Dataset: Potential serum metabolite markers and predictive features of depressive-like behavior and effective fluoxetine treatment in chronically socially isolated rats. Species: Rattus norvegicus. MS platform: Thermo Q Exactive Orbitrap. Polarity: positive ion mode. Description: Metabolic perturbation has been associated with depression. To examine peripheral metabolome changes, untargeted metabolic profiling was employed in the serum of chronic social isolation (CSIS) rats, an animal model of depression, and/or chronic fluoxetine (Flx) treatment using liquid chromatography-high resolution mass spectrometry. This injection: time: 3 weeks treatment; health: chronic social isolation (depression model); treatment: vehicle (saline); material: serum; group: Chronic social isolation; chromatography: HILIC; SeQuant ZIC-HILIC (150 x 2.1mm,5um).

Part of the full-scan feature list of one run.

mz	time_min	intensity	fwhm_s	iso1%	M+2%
330.2267	7.68	2.6e5	16	-	-
337.2728	7.68	2.6e5	20	-	-
200.1278	7.68	2.2e5	13	-	-
393.2388	7.68	1.8e5	17	-	-
257.9317	7.68	1.6e5	17	-	-
122.0268	7.68	1.3e5	46	-	-
181.0968	7.68	1.1e5	10	-	-
180.0653	7.68	9.9e4	20	-	-
223.1064	7.68	9.7e4	26	-	-
140.0105	7.68	9.2e4	30	-	-
218.9032	7.68	9.1e4	13	-	-
437.2660	7.68	8.5e4	13	-	-
428.2762	7.68	8.3e4	17	-	-
98.9840	7.68	8.0e4	26	-	-
368.4239	7.68	7.6e4	122	-	-
100.0790	7.68	7.4e4	20	-	-
151.0962	7.68	7.3e4	63	-	-
60.0558	7.68	7.0e4	53	-	-
172.1328	7.68	6.7e4	40	-	-
457.2324	7.68	6.5e4	17	-	-
75.0997	7.68	6.2e4	99	-	-
257.1126	7.68	6.0e4	43	-	-
274.1643	7.68	5.9e4	20	-	-
178.0859	7.68	5.8e4	23	-	-
195.1127	7.68	5.3e4	26	-	-
97.0758	7.68	5.2e4	56	-	-
214.1433	7.68	4.9e4	39	-	-
177.0868	7.68	4.7e4	33	-	-
144.1381	7.68	4.6e4	26	-	-
421.2703	7.68	4.6e4	13	-	-
122.0598	7.68	4.5e4	36	-	-
419.2556	7.68	4.4e4	17	-	-
239.1484	7.68	4.0e4	63	-	-
133.0316	7.68	4.0e4	30	-	-
258.2787	7.68	3.8e4	20	-	-
391.2830	7.68	3.6e4	66	-	-
120.0653	7.68	2.9e4	30	-	-
298.3460	7.68	2.6e4	13	-	-
222.0968	7.73	1.4e6	13	-	-
186.0758	7.73	1.1e6	13	-	-
